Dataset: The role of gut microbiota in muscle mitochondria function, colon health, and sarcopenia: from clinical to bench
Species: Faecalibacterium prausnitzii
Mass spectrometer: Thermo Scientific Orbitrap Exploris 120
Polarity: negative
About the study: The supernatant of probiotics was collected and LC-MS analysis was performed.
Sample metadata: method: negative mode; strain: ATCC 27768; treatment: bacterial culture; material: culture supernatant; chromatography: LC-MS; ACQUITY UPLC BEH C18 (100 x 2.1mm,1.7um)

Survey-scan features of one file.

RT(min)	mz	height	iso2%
1.22	184.1	3.0e6	-
1.24	235.1	8.3e6	-
1.24	161.0	4.5e6	-
1.27	186.1	3.7e6	-
1.28	185.0	5.4e6	-
1.29	134.0	1.5e7	-
1.30	312.1	3.4e7	-
1.30	314.1	1.1e7	-
1.30	276.1	8.2e6	-
1.30	243.1	5.0e6	-
1.30	303.1	5.0e6	-
1.31	279.0	3.4e7	-
1.39	327.1	8.0e6	-
1.39	236.1	6.6e6	4
1.41	281.1	1.3e7	-
1.41	283.1	4.2e6	-
1.43	358.1	3.5e6	-
1.45	161.0	7.5e6	-
1.45	92.9	3.6e6	-
1.46	135.0	5.3e7	-
1.46	171.0	1.2e7	-
1.46	173.0	4.1e6	-
1.47	302.1	1.8e7	-
1.47	304.1	5.9e6	11
1.47	326.1	4.8e6	-
1.50	240.0	5.2e6	-
1.67	269.1	3.6e7	-
1.72	192.1	3.6e7	5
1.72	236.1	9.2e6	8
1.72	257.1	8.7e6	-
1.72	277.2	7.4e6	-
1.74	269.1	6.8e7	-
1.74	206.1	4.2e7	-
1.74	202.1	3.7e7	2
1.74	185.0	3.4e7	-
1.74	271.1	2.3e7	-
1.74	233.1	1.5e7	-
1.74	241.1	1.3e7	-
1.74	273.1	6.5e6	-
1.74	188.1	5.9e6	-
1.74	87.0	5.4e6	-
1.74	287.1	5.0e6	-
1.74	227.0	4.7e6	-
1.74	303.1	3.6e6	-
1.74	75.0	3.5e6	-
1.74	247.0	3.1e6	-
1.75	309.1	2.6e7	-
1.75	161.0	1.3e7	-
1.75	311.1	8.5e6	-
1.75	198.0	4.0e6	-
1.75	249.1	3.7e6	-
1.76	133.1	7.9e7	-
1.76	328.2	1.6e7	-
1.76	159.0	1.5e7	-
1.77	103.0	1.6e7	-
1.78	326.1	3.3e7	-
1.79	290.1	1.4e7	-
1.79	220.1	8.7e6	15
1.79	177.0	4.3e6	-
1.80	527.3	6.9e6	6
1.80	181.0	4.6e6	-
1.81	129.0	4.5e6	-
1.82	422.2	9.1e6	-
1.82	458.1	4.4e6	-
1.84	158.1	2.5e7	-
1.84	263.1	1.6e7	2
1.84	243.1	1.2e7	-
1.84	250.1	7.4e6	-
1.85	192.0	1.1e8	5
1.85	385.1	5.3e6	8
1.86	261.1	4.1e7	-
1.86	114.1	1.5e7	-
1.86	299.1	5.0e6	24
1.86	335.1	4.9e6	-
1.87	215.0	3.0e7	-
1.87	217.0	1.0e7	-
1.87	179.1	7.4e6	-
1.87	113.0	3.8e6	-
1.88	183.1	1.2e7	-
1.88	424.2	8.0e6	-
1.88	316.2	4.9e6	-
1.88	581.2	4.4e6	-
1.88	266.1	4.1e6	-
1.88	372.1	3.7e6	-
1.89	388.2	1.9e7	-
1.89	188.1	4.0e6	-
1.90	176.0	1.3e7	-
1.90	89.0	1.0e7	-
1.90	231.1	6.0e6	-
1.91	199.1	3.0e6	-
1.92	172.1	3.6e7	-
1.92	130.1	4.4e6	-
1.92	245.1	4.2e6	-
1.93	159.0	1.7e7	-
1.93	312.2	1.0e7	-
1.93	170.1	3.3e6	-
1.95	327.1	1.1e7	-
1.95	259.1	3.3e6	-
1.96	354.2	1.9e7	-
1.96	390.2	1.0e7	30
